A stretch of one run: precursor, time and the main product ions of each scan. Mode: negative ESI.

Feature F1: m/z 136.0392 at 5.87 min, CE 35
63.9613 886
65.9973 789
73.1037 665
80.0669 618
88.0802 626
92.0492 668
101.0126 630
112.8949 720
136.0393 999

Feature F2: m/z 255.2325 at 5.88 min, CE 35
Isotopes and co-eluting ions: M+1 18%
255.2328 999

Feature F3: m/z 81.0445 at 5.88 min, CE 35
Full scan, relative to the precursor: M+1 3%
64.0180 44
65.0133 166
81.0445 999

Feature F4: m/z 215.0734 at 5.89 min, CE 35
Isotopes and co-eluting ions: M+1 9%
65.9570 104
66.9648 234
92.0493 28
93.0527 37
138.0385 23
139.0419 17
142.9961 41
143.9998 43
144.0079 39
147.0998 89
149.1154 140
158.0071 12
159.0109 27
215.0735 999

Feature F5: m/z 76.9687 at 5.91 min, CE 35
59.9660 31
59.9840 30
76.9688 999

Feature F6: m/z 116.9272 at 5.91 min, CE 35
59.0126 7
71.0490 16
73.0282 17
78.9541 7
84.0158 7
90.0086 16
99.9246 201
109.9404 7
110.0234 6
116.9273 999

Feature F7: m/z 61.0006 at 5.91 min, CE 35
60.9919 999

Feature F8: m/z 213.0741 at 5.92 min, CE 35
63.9612 97
64.9690 200
92.0493 27
93.0527 35
136.0428 27
137.0461 16
141.0006 38
142.0041 54
147.0998 78
148.1122 16
149.1155 110
156.0115 17
157.0152 19
213.0780 999

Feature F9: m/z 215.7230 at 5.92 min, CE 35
66.9648 323
68.9640 179
68.9689 108
92.0493 135
94.0286 711
110.0598 237
112.0299 110
126.9038 379
144.0081 882
146.0962 130
148.1121 127
150.1189 179
152.0339 144
176.0321 999

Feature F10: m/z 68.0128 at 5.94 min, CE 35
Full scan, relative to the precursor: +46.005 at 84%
50.0024 375
50.3273 18
53.3330 20
55.9897 21
58.1772 25
63.5779 21
65.9974 20
68.0129 999

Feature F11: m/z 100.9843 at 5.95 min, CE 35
56.9945 999
58.0286 170
60.9918 454
63.9776 135
64.9416 135
74.9925 323
88.0173 122

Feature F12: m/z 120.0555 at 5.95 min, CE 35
61.9871 128
65.0134 47
79.0288 53
85.8941 32
103.9188 40
120.0555 999

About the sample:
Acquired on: Q Exactive
Study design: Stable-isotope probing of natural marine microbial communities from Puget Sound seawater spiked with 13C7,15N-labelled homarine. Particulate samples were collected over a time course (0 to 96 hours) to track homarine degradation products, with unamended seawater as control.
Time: 0 hours
Treatment: unamended control (no labelled homarine)
Material: marine particulate matter on filter
Setting: Puget Sound seawater, 8 m depth, summer
Latitude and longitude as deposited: 48.15 N, 123.01 W
Method: HILIC negative mode DDA
Dataset: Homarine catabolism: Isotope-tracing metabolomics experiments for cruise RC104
